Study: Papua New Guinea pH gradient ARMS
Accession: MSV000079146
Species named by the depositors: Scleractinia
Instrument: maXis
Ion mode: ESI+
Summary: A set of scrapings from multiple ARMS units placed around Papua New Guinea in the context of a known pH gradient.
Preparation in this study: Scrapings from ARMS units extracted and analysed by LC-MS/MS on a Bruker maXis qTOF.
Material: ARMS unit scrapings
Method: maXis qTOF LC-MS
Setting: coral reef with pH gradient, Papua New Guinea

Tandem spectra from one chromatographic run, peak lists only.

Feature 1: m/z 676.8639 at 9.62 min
productMz <- c(200.9486, 202.9481, 226.9489, 336.9252, 337.9318, 375.9428, 404.9133, 462.8665, 472.8959, 540.8927)
intensity <- c(45, 15, 21, 92, 15, 24, 100, 15, 34, 22)

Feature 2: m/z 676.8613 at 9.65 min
productMz <- c(134.0183, 200.9496, 226.9538, 328.2201, 336.9258, 362.9159, 404.9168, 411.1755, 447.9097, 673.5168)
intensity <- c(12, 100, 31, 12, 74, 15, 16, 16, 12, 19)

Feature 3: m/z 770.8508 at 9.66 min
productMz <- c(158.9632, 226.9498, 227.9531, 228.9505, 294.9370, 362.9261, 364.9538, 430.9126, 489.8849, 637.2951)
intensity <- c(27, 100, 18, 13, 18, 54, 10, 45, 14, 15)

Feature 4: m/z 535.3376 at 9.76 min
productMz <- c(129.9905, 137.0228, 142.9370, 151.1389, 158.9622, 226.9496, 296.2770, 385.1745, 435.3289, 535.3398)
intensity <- c(10, 5, 41, 7, 11, 15, 5, 5, 6, 100)

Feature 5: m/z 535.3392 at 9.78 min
productMz <- c(90.9806, 142.9386, 158.9633, 195.1097, 197.9807, 201.0475, 226.9521, 249.1717, 282.2920, 535.3416)
intensity <- c(11, 64, 40, 10, 16, 11, 18, 12, 14, 100)

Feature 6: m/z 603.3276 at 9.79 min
productMz <- c(115.1144, 158.9632, 226.9490, 265.9612, 294.9348, 521.3010, 535.3448, 536.3473, 537.3379, 585.4929)
intensity <- c(20, 30, 83, 42, 33, 20, 100, 38, 24, 19)

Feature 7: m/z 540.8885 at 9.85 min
productMz <- c(132.9663, 158.9642, 200.9517, 201.9518, 226.9535, 252.8706, 292.9303, 378.9167, 499.2872, 507.3152)
intensity <- c(19, 26, 100, 14, 29, 14, 19, 14, 14, 15)

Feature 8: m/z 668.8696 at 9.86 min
productMz <- c(226.9510, 243.9487, 265.9656, 353.2894, 379.9207, 396.8771, 411.2080, 430.9116, 498.9045, 666.3660)
intensity <- c(100, 29, 15, 15, 15, 16, 14, 57, 15, 14)

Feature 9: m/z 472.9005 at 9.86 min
productMz <- c(132.9905, 200.9509, 201.9631, 226.9569, 243.9440, 265.9583, 266.7173, 307.9555, 378.9012, 470.3388)
intensity <- c(8, 100, 8, 19, 13, 10, 12, 8, 9, 8)

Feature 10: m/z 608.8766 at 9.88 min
productMz <- c(158.9602, 159.9644, 197.9721, 200.9523, 202.9623, 226.9506, 265.9621, 316.1886, 336.9249, 392.3163)
intensity <- c(9, 7, 10, 100, 6, 25, 11, 8, 40, 7)

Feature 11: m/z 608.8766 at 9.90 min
productMz <- c(173.0986, 200.9506, 226.9494, 265.9622, 270.9773, 336.9304, 404.9148, 405.9195, 472.9051, 571.4205)
intensity <- c(25, 100, 34, 43, 23, 91, 37, 53, 24, 29)

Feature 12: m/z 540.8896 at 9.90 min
productMz <- c(106.9535, 129.9965, 135.0040, 147.1148, 200.9541, 200.9885, 226.9510, 313.1743, 475.3025, 538.6377)
intensity <- c(16, 16, 30, 17, 100, 20, 31, 16, 22, 17)

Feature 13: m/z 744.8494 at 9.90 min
productMz <- c(200.9550, 226.9535, 294.9452, 336.9269, 362.9264, 401.9330, 404.9175, 469.9149, 472.9005, 540.8950)
intensity <- c(31, 44, 30, 65, 48, 36, 33, 31, 100, 46)

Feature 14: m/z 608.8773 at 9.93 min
productMz <- c(106.9503, 140.9531, 158.9146, 158.9651, 197.9698, 200.9513, 226.9533, 336.9259, 379.9177, 458.3444)
intensity <- c(12, 12, 15, 12, 13, 100, 42, 35, 12, 14)

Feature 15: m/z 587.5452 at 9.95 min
productMz <- c(158.9646, 200.9537, 226.9489, 245.0018, 265.9609, 362.9206, 472.9001, 520.0978, 585.4709, 587.5480)
intensity <- c(11, 22, 29, 11, 27, 11, 15, 11, 21, 100)

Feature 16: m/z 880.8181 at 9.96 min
productMz <- c(158.9634, 200.9460, 226.9476, 346.9734, 362.9384, 430.9098, 472.9063, 563.9008, 608.8760, 677.9073)
intensity <- c(20, 20, 100, 18, 35, 23, 27, 18, 25, 18)

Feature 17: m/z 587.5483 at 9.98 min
productMz <- c(200.9513, 226.9512, 259.9287, 295.1549, 336.9257, 336.9704, 363.9317, 417.2345, 585.4676, 587.5504)
intensity <- c(19, 17, 9, 7, 13, 7, 7, 7, 7, 100)

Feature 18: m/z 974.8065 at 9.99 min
productMz <- c(90.9825, 226.9496, 362.9273, 430.9134, 430.9932, 472.9116, 498.9035, 566.8894, 702.8705, 770.8623)
intensity <- c(28, 88, 73, 100, 25, 29, 98, 65, 30, 34)

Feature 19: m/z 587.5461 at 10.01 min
productMz <- c(158.9616, 200.9520, 226.9507, 266.8791, 270.9750, 336.9189, 357.1519, 423.3130, 556.8613, 587.5515)
intensity <- c(25, 35, 37, 12, 12, 17, 11, 14, 12, 100)

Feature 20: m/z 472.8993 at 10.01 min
productMz <- c(129.9894, 158.9622, 174.9516, 200.9500, 226.9506, 243.9371, 265.9631, 333.9446, 336.9287, 471.3519)
intensity <- c(37, 34, 17, 100, 15, 17, 18, 16, 22, 18)

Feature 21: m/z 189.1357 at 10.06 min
productMz <- c(128.9592, 134.0956, 146.0809, 149.1208, 150.1180, 159.0898, 160.1117, 172.1101, 173.1062, 174.1154)
intensity <- c(13, 100, 8, 48, 11, 10, 13, 10, 12, 9)

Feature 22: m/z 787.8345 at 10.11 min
productMz <- c(226.9498, 265.9610, 294.9421, 336.9230, 362.9347, 378.9114, 381.2986, 430.9173, 446.8981, 608.8634)
intensity <- c(100, 21, 35, 32, 25, 29, 23, 23, 24, 20)

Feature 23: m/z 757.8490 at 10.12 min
productMz <- c(226.9506, 265.9639, 270.9786, 352.9055, 362.9183, 404.9231, 430.9158, 472.9068, 685.9624, 755.4491)
intensity <- c(100, 18, 25, 24, 25, 24, 22, 20, 19, 26)

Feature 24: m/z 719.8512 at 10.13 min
productMz <- c(158.9643, 158.9898, 226.9500, 242.9284, 243.9435, 311.9337, 378.9116, 430.9158, 447.9047, 651.2800)
intensity <- c(35, 21, 100, 27, 27, 20, 38, 24, 33, 20)

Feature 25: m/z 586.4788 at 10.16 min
productMz <- c(158.9660, 200.9556, 226.9503, 232.0878, 243.9419, 244.9839, 336.9254, 453.2975, 583.3781, 586.4795)
intensity <- c(83, 39, 100, 24, 28, 27, 67, 32, 28, 50)

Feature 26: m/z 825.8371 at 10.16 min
productMz <- c(226.9544, 228.1691, 265.9644, 430.9246, 489.9057, 556.8923, 608.8821, 624.8546, 692.4697, 692.8344)
intensity <- c(100, 18, 17, 45, 26, 18, 22, 20, 18, 27)

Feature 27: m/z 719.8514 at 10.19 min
productMz <- c(226.9497, 243.9425, 294.9354, 311.9348, 336.9232, 362.9268, 378.9048, 430.9027, 651.3040, 653.2806)
intensity <- c(100, 30, 30, 25, 25, 48, 28, 39, 33, 26)

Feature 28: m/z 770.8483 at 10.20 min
productMz <- c(158.9623, 226.9513, 227.9529, 294.9398, 362.9264, 430.9120, 498.8970, 499.9465, 566.9023, 634.8716)
intensity <- c(16, 100, 10, 19, 63, 34, 10, 9, 8, 10)

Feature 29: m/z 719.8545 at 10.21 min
productMz <- c(158.9636, 201.9633, 226.9507, 242.9273, 243.9407, 378.9124, 446.9127, 447.9147, 651.3107, 717.5516)
intensity <- c(30, 19, 100, 27, 36, 31, 22, 19, 26, 24)

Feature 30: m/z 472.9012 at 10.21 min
productMz <- c(135.0063, 147.0064, 197.9763, 200.9516, 201.9579, 243.9536, 265.9619, 267.9899, 270.9825, 435.3721)
intensity <- c(14, 11, 11, 100, 11, 17, 11, 10, 13, 11)

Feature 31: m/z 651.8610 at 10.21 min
productMz <- c(129.9808, 158.9675, 200.9477, 226.9496, 242.9216, 243.9413, 343.2142, 362.9322, 378.9077, 443.1511)
intensity <- c(21, 32, 21, 100, 31, 57, 20, 30, 19, 20)

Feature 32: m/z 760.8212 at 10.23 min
productMz <- c(200.9478, 216.9253, 226.9542, 352.8957, 362.9274, 404.9213, 420.8988, 430.9166, 472.8971, 553.4082)
intensity <- c(18, 14, 100, 13, 23, 13, 23, 19, 14, 12)

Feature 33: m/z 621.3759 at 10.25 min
productMz <- c(198.9933, 226.9496, 313.1780, 404.9151, 553.3934, 554.3871, 555.3951, 556.4002, 619.4206, 619.4519)
intensity <- c(16, 50, 31, 27, 100, 59, 21, 16, 18, 21)

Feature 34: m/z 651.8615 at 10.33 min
productMz <- c(135.0481, 158.9666, 200.9563, 216.9234, 226.9540, 228.9541, 244.9484, 305.1787, 362.9276, 649.9120)
intensity <- c(17, 25, 20, 23, 100, 17, 18, 17, 30, 17)

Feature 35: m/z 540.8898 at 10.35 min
productMz <- c(106.9524, 129.9924, 132.9907, 133.0986, 158.9645, 200.9519, 226.9499, 268.9422, 270.9695, 315.1218)
intensity <- c(14, 15, 16, 14, 24, 100, 21, 20, 17, 19)

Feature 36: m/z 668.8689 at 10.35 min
productMz <- c(226.9509, 247.0908, 294.9461, 352.9010, 430.9185, 498.9039, 566.9014, 634.8694, 665.5541, 666.3942)
intensity <- c(100, 15, 26, 14, 39, 27, 14, 24, 18, 26)

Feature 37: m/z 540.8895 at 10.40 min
productMz <- c(197.9830, 200.9505, 201.9595, 226.9519, 265.9602, 268.9422, 283.2834, 387.1747, 471.2679, 505.3455)
intensity <- c(11, 100, 25, 16, 14, 12, 11, 15, 15, 15)

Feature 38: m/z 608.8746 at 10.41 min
productMz <- c(158.9623, 200.9525, 226.9496, 242.9220, 265.9642, 270.9828, 336.9243, 401.9357, 404.9142, 579.9269)
intensity <- c(24, 100, 45, 29, 44, 21, 70, 22, 46, 18)

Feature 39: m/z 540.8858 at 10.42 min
productMz <- c(129.9906, 135.0019, 158.9633, 197.9754, 200.9517, 230.9279, 265.9574, 345.1935, 457.1188, 475.3945)
intensity <- c(23, 14, 25, 16, 100, 18, 19, 19, 14, 14)

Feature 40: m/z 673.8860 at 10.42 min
productMz <- c(174.9340, 200.9522, 201.9522, 226.9496, 228.9623, 264.9267, 265.9641, 336.9270, 401.9472, 472.9113)
intensity <- c(22, 100, 23, 86, 22, 21, 31, 62, 26, 21)

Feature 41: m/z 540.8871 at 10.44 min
productMz <- c(129.9878, 132.9679, 197.9758, 200.9525, 201.9551, 226.9488, 243.9726, 266.9813, 270.0010, 270.9862)
intensity <- c(32, 15, 23, 100, 15, 23, 14, 17, 15, 14)

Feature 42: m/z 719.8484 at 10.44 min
productMz <- c(129.9900, 226.9506, 242.9243, 243.9438, 297.1837, 362.9212, 379.9237, 472.8874, 537.9048, 653.4009)
intensity <- c(19, 100, 16, 11, 10, 34, 15, 12, 14, 10)

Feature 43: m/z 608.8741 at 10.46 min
productMz <- c(158.9656, 197.9729, 200.9530, 222.1873, 226.9512, 265.9619, 336.9274, 404.9200, 472.9067, 531.3655)
intensity <- c(18, 13, 100, 13, 62, 31, 79, 41, 27, 13)

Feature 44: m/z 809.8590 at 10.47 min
productMz <- c(158.9624, 226.9507, 228.9542, 265.9597, 336.9292, 401.9422, 404.9158, 430.9120, 472.9009, 566.8715)
intensity <- c(23, 100, 18, 36, 23, 19, 18, 24, 40, 17)

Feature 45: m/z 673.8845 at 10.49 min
productMz <- c(158.9684, 200.9528, 226.9508, 264.9299, 265.9628, 326.9098, 336.9250, 362.9371, 447.8956, 627.5061)
intensity <- c(33, 100, 71, 34, 24, 20, 49, 39, 21, 21)

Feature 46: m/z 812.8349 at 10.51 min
productMz <- c(150.1249, 158.9637, 226.9520, 265.9575, 362.9305, 469.9280, 472.8984, 540.8983, 605.9003, 608.8849)
intensity <- c(27, 22, 100, 30, 26, 36, 45, 63, 27, 37)

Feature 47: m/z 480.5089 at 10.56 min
productMz <- c(154.0229, 200.9491, 230.0573, 241.0681, 256.2656, 265.9509, 294.1682, 296.1170, 323.0884, 480.5146)
intensity <- c(8, 8, 8, 9, 7, 8, 8, 10, 10, 100)

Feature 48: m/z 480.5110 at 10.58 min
productMz <- c(115.0764, 116.1098, 129.9900, 145.0945, 230.9310, 324.0127, 343.1519, 437.2101, 441.3061, 480.5153)
intensity <- c(10, 12, 10, 15, 11, 12, 14, 10, 12, 100)

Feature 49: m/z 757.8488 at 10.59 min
productMz <- c(158.9645, 226.9496, 352.8984, 362.9316, 417.9071, 420.8835, 470.9444, 494.5596, 540.9019, 693.5699)
intensity <- c(41, 100, 30, 30, 48, 57, 30, 35, 35, 32)

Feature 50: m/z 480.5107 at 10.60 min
productMz <- c(140.9599, 158.9670, 160.9099, 200.9572, 256.2719, 279.0412, 311.1029, 371.1504, 438.1995, 480.5120)
intensity <- c(10, 11, 11, 11, 9, 9, 9, 9, 10, 100)

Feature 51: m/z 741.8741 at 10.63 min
productMz <- c(200.9492, 226.9527, 265.9600, 333.9483, 336.9232, 362.9133, 401.9315, 430.9050, 738.5381, 739.5524)
intensity <- c(48, 100, 52, 24, 73, 21, 34, 43, 21, 20)

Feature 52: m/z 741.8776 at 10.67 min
productMz <- c(158.9638, 200.9588, 211.0918, 226.9508, 265.9645, 333.9417, 336.9262, 362.9410, 430.9217, 472.9128)
intensity <- c(24, 44, 17, 72, 100, 18, 30, 19, 18, 22)

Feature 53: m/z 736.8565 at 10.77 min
productMz <- c(226.9502, 362.9300, 430.9169, 431.9250, 498.9052, 566.8945, 667.4214, 668.4388, 702.8608, 703.8570)
intensity <- c(100, 40, 18, 19, 17, 19, 19, 18, 17, 16)

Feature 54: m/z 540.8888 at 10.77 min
productMz <- c(129.9858, 135.0063, 158.9616, 197.9767, 200.9514, 201.9546, 221.9822, 226.9530, 265.9534, 537.8896)
intensity <- c(41, 27, 26, 21, 100, 15, 16, 21, 15, 15)

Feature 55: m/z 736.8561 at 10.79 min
productMz <- c(158.9635, 226.9518, 236.1765, 362.9272, 430.9120, 498.8972, 566.8842, 634.8967, 667.4412, 702.8799)
intensity <- c(30, 100, 17, 48, 65, 45, 28, 20, 20, 47)

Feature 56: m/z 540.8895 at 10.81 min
productMz <- c(129.9885, 158.9632, 200.9506, 226.9517, 231.0179, 265.9603, 270.9689, 283.3463, 336.9290, 371.8102)
intensity <- c(42, 36, 100, 24, 21, 30, 20, 23, 20, 19)

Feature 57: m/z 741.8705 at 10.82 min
productMz <- c(158.9636, 200.9508, 226.9510, 265.9597, 336.9273, 362.9267, 400.9212, 404.9176, 420.9095, 430.9102)
intensity <- c(56, 62, 100, 46, 86, 29, 23, 38, 25, 27)

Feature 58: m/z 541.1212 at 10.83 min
productMz <- c(109.9596, 129.9859, 135.0028, 197.9660, 200.9530, 226.9509, 254.2845, 265.9610, 362.9366, 541.1257)
intensity <- c(15, 15, 17, 13, 57, 37, 16, 16, 13, 100)

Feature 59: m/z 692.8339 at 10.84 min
productMz <- c(107.9674, 177.1547, 200.9500, 216.9226, 226.9502, 284.9305, 352.9030, 404.9213, 430.9166, 472.8990)
intensity <- c(19, 19, 54, 21, 100, 20, 41, 34, 18, 21)

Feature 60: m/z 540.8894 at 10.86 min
productMz <- c(129.9872, 135.0017, 158.9643, 173.0841, 197.9771, 200.9530, 208.9431, 226.9497, 282.2689, 429.1197)
intensity <- c(24, 13, 24, 18, 23, 100, 14, 33, 12, 13)

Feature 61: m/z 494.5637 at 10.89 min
productMz <- c(136.1111, 158.9623, 224.8701, 226.9540, 309.2727, 389.3455, 429.2751, 491.3181, 492.2891, 494.5655)
intensity <- c(5, 6, 5, 8, 8, 5, 4, 5, 5, 100)

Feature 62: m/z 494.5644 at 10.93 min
productMz <- c(158.9642, 216.9175, 226.9558, 233.1528, 253.8845, 281.1334, 359.2209, 425.2945, 474.3617, 494.5644)
intensity <- c(19, 8, 15, 9, 9, 10, 8, 11, 8, 100)

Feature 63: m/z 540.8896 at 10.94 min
productMz <- c(129.9863, 197.9789, 200.9499, 226.9492, 265.9626, 266.9661, 273.0207, 298.2579, 333.9530, 336.9262)
intensity <- c(19, 10, 100, 46, 13, 9, 11, 9, 12, 27)

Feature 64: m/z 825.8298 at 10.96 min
productMz <- c(226.9531, 227.9551, 294.9331, 362.9143, 420.8865, 431.9285, 498.9134, 554.8922, 556.8539, 624.8542)
intensity <- c(100, 13, 14, 16, 13, 13, 12, 14, 26, 22)

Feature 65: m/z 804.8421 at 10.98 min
productMz <- c(158.9632, 198.9565, 226.9525, 362.9288, 430.9107, 494.1289, 498.9068, 534.8796, 566.8894, 770.8571)
intensity <- c(34, 12, 100, 41, 59, 13, 14, 16, 33, 17)

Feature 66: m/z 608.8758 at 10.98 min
productMz <- c(158.9670, 200.9502, 265.9656, 268.9548, 276.2393, 336.9278, 337.9314, 362.9267, 404.9169, 430.9189)
intensity <- c(26, 52, 46, 38, 23, 100, 30, 29, 46, 23)

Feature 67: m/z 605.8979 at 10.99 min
productMz <- c(90.9806, 129.9900, 158.9605, 197.9755, 200.9532, 218.9268, 226.9494, 243.9408, 265.9622, 315.1283)
intensity <- c(13, 25, 21, 14, 100, 14, 36, 18, 75, 13)

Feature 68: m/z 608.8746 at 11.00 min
productMz <- c(158.9662, 200.9528, 226.9533, 244.9276, 265.9590, 268.9368, 293.9364, 336.9271, 404.9196, 472.8965)
intensity <- c(28, 76, 80, 15, 18, 21, 18, 100, 33, 21)

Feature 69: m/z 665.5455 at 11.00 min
productMz <- c(158.9657, 200.9521, 226.9487, 362.9310, 395.1847, 430.9149, 441.2930, 663.4280, 663.4932, 665.5447)
intensity <- c(23, 26, 100, 38, 25, 44, 24, 26, 29, 44)

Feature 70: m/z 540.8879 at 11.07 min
productMz <- c(129.9900, 158.9612, 184.8869, 200.9497, 201.9546, 226.9466, 243.9409, 263.1347, 265.9508, 378.9168)
intensity <- c(33, 33, 15, 100, 19, 30, 17, 15, 14, 16)

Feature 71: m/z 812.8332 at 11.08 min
productMz <- c(150.1263, 226.9528, 265.9573, 362.9251, 404.9150, 430.9183, 537.9068, 566.8624, 608.8723, 677.8873)
intensity <- c(32, 100, 31, 29, 26, 42, 33, 27, 38, 29)

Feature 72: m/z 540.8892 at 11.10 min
productMz <- c(158.9600, 200.9541, 226.9529, 265.9607, 270.9809, 278.1458, 300.1661, 317.1786, 336.9312, 507.3173)
intensity <- c(17, 100, 72, 44, 27, 18, 21, 18, 44, 20)

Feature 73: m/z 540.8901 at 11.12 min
productMz <- c(129.9874, 134.9998, 158.9612, 197.9759, 200.9510, 226.9494, 228.9605, 265.9657, 336.9287, 470.9576)
intensity <- c(19, 17, 35, 16, 100, 67, 17, 27, 91, 17)

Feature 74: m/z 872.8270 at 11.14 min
productMz <- c(158.9632, 226.9524, 294.9372, 362.9283, 430.9144, 498.9104, 566.8776, 703.9073, 770.8657, 770.9405)
intensity <- c(24, 100, 30, 44, 47, 22, 36, 20, 22, 20)

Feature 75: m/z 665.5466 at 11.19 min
productMz <- c(158.9645, 216.9186, 226.9489, 294.9413, 311.2948, 362.9266, 430.9150, 663.4666, 663.4783, 665.5511)
intensity <- c(41, 24, 100, 18, 25, 33, 50, 18, 24, 73)

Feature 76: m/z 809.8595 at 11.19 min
productMz <- c(150.1245, 158.9601, 226.9512, 243.9378, 265.9630, 336.9270, 362.9287, 404.9169, 430.9098, 472.9044)
intensity <- c(38, 32, 100, 27, 45, 33, 32, 58, 53, 32)

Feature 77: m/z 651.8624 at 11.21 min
productMz <- c(158.9653, 226.9512, 239.9636, 242.9280, 243.9426, 277.1902, 284.9105, 311.0074, 362.9236, 451.1263)
intensity <- c(33, 100, 19, 22, 33, 23, 20, 20, 31, 21)

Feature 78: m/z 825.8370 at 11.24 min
productMz <- c(226.9498, 294.9406, 333.9532, 362.9235, 364.9319, 404.9210, 430.9180, 566.8875, 608.8695, 760.8011)
intensity <- c(100, 20, 22, 25, 21, 26, 71, 25, 28, 26)

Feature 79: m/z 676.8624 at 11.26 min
productMz <- c(158.9631, 226.9501, 265.9596, 336.9279, 362.9239, 401.9274, 404.9099, 476.2394, 540.8902, 673.4644)
intensity <- c(23, 100, 43, 34, 40, 19, 24, 20, 22, 22)

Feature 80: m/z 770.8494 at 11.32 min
productMz <- c(158.9633, 226.9503, 227.9517, 294.9377, 362.9268, 363.9301, 430.9149, 432.9072, 498.9056, 566.8920)
intensity <- c(14, 100, 4, 15, 57, 4, 32, 5, 5, 4)

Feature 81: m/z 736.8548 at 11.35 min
productMz <- c(226.9514, 227.9535, 257.9331, 362.9280, 430.9129, 498.9008, 566.8845, 634.8640, 665.4562, 702.8624)
intensity <- c(98, 19, 19, 30, 100, 19, 36, 21, 27, 31)

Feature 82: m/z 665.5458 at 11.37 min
productMz <- c(158.9619, 226.9488, 265.9576, 294.9361, 326.9035, 362.9255, 430.9070, 566.8805, 607.3844, 665.5531)
intensity <- c(37, 100, 15, 23, 12, 43, 28, 12, 14, 42)

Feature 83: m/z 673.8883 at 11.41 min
productMz <- c(129.9885, 158.9631, 200.9534, 201.9633, 226.9522, 265.9599, 266.9677, 270.9858, 275.1295, 336.9286)
intensity <- c(26, 42, 100, 20, 68, 85, 22, 19, 21, 76)

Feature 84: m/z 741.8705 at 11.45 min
productMz <- c(129.9865, 200.9524, 226.9508, 265.9582, 336.9304, 401.9376, 404.9146, 430.9368, 447.9071, 540.8910)
intensity <- c(26, 28, 100, 29, 54, 31, 22, 24, 24, 23)

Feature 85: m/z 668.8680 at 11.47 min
productMz <- c(158.9639, 226.9507, 294.9303, 362.9284, 363.9380, 393.2962, 430.9138, 566.8849, 665.5500, 666.5555)
intensity <- c(25, 100, 19, 57, 16, 12, 79, 19, 22, 29)

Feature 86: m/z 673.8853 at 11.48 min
productMz <- c(158.9675, 200.9518, 226.9514, 265.9636, 310.1090, 332.0831, 336.9271, 362.9259, 404.9105, 430.9162)
intensity <- c(31, 100, 78, 83, 32, 17, 43, 44, 24, 18)

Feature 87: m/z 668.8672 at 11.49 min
productMz <- c(158.9650, 226.9499, 362.9248, 404.9182, 430.9130, 498.8998, 566.8991, 665.5529, 666.1597, 666.5544)
intensity <- c(19, 100, 51, 18, 94, 30, 34, 53, 24, 49)

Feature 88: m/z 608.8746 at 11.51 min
productMz <- c(129.9885, 158.9637, 197.9735, 200.9506, 226.9487, 243.9409, 265.9645, 270.9813, 294.9266, 336.9300)
intensity <- c(16, 23, 16, 100, 60, 27, 19, 17, 12, 20)

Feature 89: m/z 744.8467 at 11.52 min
productMz <- c(226.9514, 336.9300, 401.9323, 430.9130, 469.9312, 472.9089, 473.9057, 474.9324, 540.8928, 608.8813)
intensity <- c(77, 41, 36, 76, 43, 100, 22, 24, 41, 33)

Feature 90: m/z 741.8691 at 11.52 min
productMz <- c(200.9523, 226.9521, 265.9585, 333.9451, 336.9303, 362.9215, 401.9388, 404.9088, 430.9117, 472.9120)
intensity <- c(50, 100, 25, 31, 52, 26, 23, 45, 23, 39)

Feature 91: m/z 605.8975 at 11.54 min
productMz <- c(129.9839, 158.9650, 197.9725, 200.9531, 202.9544, 226.9532, 265.9617, 336.9294, 379.9212, 398.1534)
intensity <- c(31, 26, 31, 100, 17, 89, 62, 27, 18, 17)

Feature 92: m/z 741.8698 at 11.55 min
productMz <- c(158.9622, 200.9518, 226.9500, 265.9610, 336.9286, 362.9242, 401.9418, 404.9137, 430.9181, 537.9067)
intensity <- c(36, 24, 53, 100, 58, 51, 30, 22, 61, 20)

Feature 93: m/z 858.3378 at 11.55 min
productMz <- c(226.9522, 265.9656, 362.9217, 430.9303, 447.9008, 515.8955, 582.8741, 583.8845, 702.8722, 854.7332)
intensity <- c(100, 32, 41, 37, 40, 31, 23, 24, 21, 23)

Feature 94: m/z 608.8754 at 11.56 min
productMz <- c(140.9648, 200.9514, 221.0846, 226.9493, 242.9262, 265.9705, 268.9776, 404.9122, 430.9601, 538.4388)
intensity <- c(19, 87, 17, 100, 23, 42, 18, 26, 16, 19)

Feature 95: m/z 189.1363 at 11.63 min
productMz <- c(108.0891, 117.0720, 134.0962, 135.1008, 149.1225, 150.1205, 159.0972, 172.1178, 173.1061, 174.1217)
intensity <- c(18, 19, 100, 11, 35, 20, 12, 19, 13, 14)

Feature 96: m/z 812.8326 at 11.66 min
productMz <- c(150.1263, 226.9514, 265.9663, 378.9104, 430.9211, 446.9027, 472.8972, 540.8881, 566.9044, 676.8726)
intensity <- c(100, 76, 29, 22, 35, 21, 22, 22, 24, 23)

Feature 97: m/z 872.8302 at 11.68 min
productMz <- c(158.9645, 226.9515, 362.9269, 430.9105, 566.8947, 567.8862, 634.8687, 702.8441, 702.8804, 770.8646)
intensity <- c(21, 100, 36, 19, 15, 17, 27, 17, 30, 23)

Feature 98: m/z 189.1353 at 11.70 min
productMz <- c(130.0669, 132.0719, 134.0936, 135.0989, 148.1154, 149.1222, 160.1109, 161.1071, 173.1118, 174.1161)
intensity <- c(17, 13, 100, 20, 15, 65, 15, 24, 14, 13)

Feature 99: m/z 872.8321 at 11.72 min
productMz <- c(226.9497, 277.1530, 294.9327, 336.9379, 362.9249, 430.9157, 498.9005, 498.9071, 702.8679, 770.8403)
intensity <- c(100, 20, 32, 20, 42, 71, 41, 23, 24, 20)

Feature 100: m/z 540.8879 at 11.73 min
productMz <- c(123.0377, 129.9870, 132.9836, 134.9993, 158.9637, 200.9497, 226.9501, 244.9334, 266.9652, 336.9379)
intensity <- c(14, 17, 15, 20, 25, 100, 54, 19, 16, 26)

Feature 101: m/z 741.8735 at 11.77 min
productMz <- c(200.9524, 226.9498, 265.9596, 268.9649, 294.9368, 336.9277, 362.9274, 401.9509, 404.9215, 430.9184)
intensity <- c(46, 100, 51, 22, 37, 31, 28, 40, 58, 22)

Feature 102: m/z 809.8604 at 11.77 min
productMz <- c(150.1268, 200.9520, 226.9526, 242.9258, 265.9644, 336.9289, 362.9212, 404.9149, 430.9110, 469.9276)
intensity <- c(38, 35, 100, 25, 40, 35, 20, 22, 31, 28)

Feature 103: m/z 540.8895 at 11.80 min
productMz <- c(129.9867, 135.0040, 200.9521, 226.9486, 243.9347, 249.1846, 265.9622, 311.9323, 336.9278, 339.0711)
intensity <- c(11, 13, 100, 38, 10, 11, 19, 12, 32, 11)

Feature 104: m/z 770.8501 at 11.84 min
productMz <- c(158.9648, 226.9521, 227.9554, 294.9373, 362.9285, 363.9295, 430.9148, 431.9242, 498.9057, 566.8865)
intensity <- c(9, 100, 11, 13, 48, 7, 53, 8, 5, 5)

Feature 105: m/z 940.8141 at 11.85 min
productMz <- c(158.9614, 226.9530, 294.9451, 362.9258, 430.9187, 498.9135, 570.8909, 597.8788, 634.8832, 685.4395)
intensity <- c(34, 100, 20, 37, 41, 29, 18, 21, 35, 21)

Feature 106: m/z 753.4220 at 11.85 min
productMz <- c(226.9504, 242.9233, 298.9260, 326.9069, 401.9439, 685.4453, 685.5560, 686.4374, 711.3768, 732.4721)
intensity <- c(40, 14, 13, 15, 16, 100, 15, 57, 18, 14)

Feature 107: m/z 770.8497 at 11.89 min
productMz <- c(108.0829, 158.9660, 226.9503, 227.9478, 294.9383, 362.9254, 363.9287, 430.9140, 498.9010, 566.8865)
intensity <- c(5, 12, 100, 8, 14, 50, 7, 44, 6, 4)

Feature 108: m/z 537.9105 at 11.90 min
productMz <- c(116.9063, 129.9878, 200.9520, 226.9503, 265.9628, 287.1206, 317.2618, 349.1972, 362.9246, 502.3642)
intensity <- c(18, 32, 100, 38, 20, 20, 24, 17, 18, 18)

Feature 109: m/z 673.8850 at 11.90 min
productMz <- c(129.9839, 150.1303, 158.9644, 200.9493, 226.9494, 265.9594, 294.9445, 336.9313, 362.9261, 404.9146)
intensity <- c(27, 22, 70, 100, 61, 71, 31, 46, 30, 23)

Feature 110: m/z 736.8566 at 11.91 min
productMz <- c(158.9628, 226.9498, 227.9539, 294.9378, 362.9255, 430.9128, 498.9044, 566.8927, 634.8863, 702.8648)
intensity <- c(15, 100, 20, 19, 34, 59, 21, 24, 15, 25)

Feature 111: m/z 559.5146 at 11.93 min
productMz <- c(158.9645, 216.9213, 226.9523, 267.1136, 294.9396, 422.8797, 494.1064, 515.3249, 517.4866, 559.5190)
intensity <- c(6, 13, 13, 6, 7, 7, 7, 7, 7, 100)

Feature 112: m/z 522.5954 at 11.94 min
productMz <- c(226.9497, 230.9211, 298.9073, 321.8621, 329.2556, 366.8991, 389.1655, 520.3314, 520.5743, 522.5967)
intensity <- c(10, 12, 8, 8, 8, 11, 7, 8, 8, 100)

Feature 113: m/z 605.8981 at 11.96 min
productMz <- c(129.9867, 158.9628, 200.9535, 226.9512, 226.9918, 243.9358, 265.9641, 266.9628, 336.9299, 447.8851)
intensity <- c(25, 42, 83, 100, 16, 20, 31, 25, 22, 15)

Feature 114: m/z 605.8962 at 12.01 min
productMz <- c(106.9421, 129.9859, 158.9633, 200.9509, 226.9520, 227.9553, 230.9216, 265.9639, 336.9250, 434.9070)
intensity <- c(14, 25, 16, 83, 100, 14, 16, 22, 25, 15)

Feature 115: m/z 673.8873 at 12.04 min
productMz <- c(173.0804, 200.9531, 226.9530, 265.9624, 267.0589, 302.9645, 336.9293, 378.9092, 401.9330, 419.3030)
intensity <- c(16, 41, 100, 44, 14, 16, 30, 22, 14, 15)

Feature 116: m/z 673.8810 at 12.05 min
productMz <- c(129.9866, 158.9615, 200.9520, 226.9512, 265.9594, 266.0285, 294.9432, 336.9268, 401.9430, 433.3680)
intensity <- c(28, 29, 63, 65, 100, 20, 20, 61, 28, 21)

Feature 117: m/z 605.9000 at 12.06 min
productMz <- c(129.9874, 158.9656, 191.1053, 200.9520, 226.9512, 228.9552, 242.9347, 265.9632, 277.1729, 379.9205)
intensity <- c(44, 24, 16, 84, 83, 18, 24, 100, 17, 15)

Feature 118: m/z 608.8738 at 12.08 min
productMz <- c(158.9642, 200.9516, 226.9457, 242.9235, 265.9587, 270.9748, 336.9235, 336.9460, 576.3776, 582.8026)
intensity <- c(22, 100, 65, 22, 24, 13, 13, 11, 12, 11)
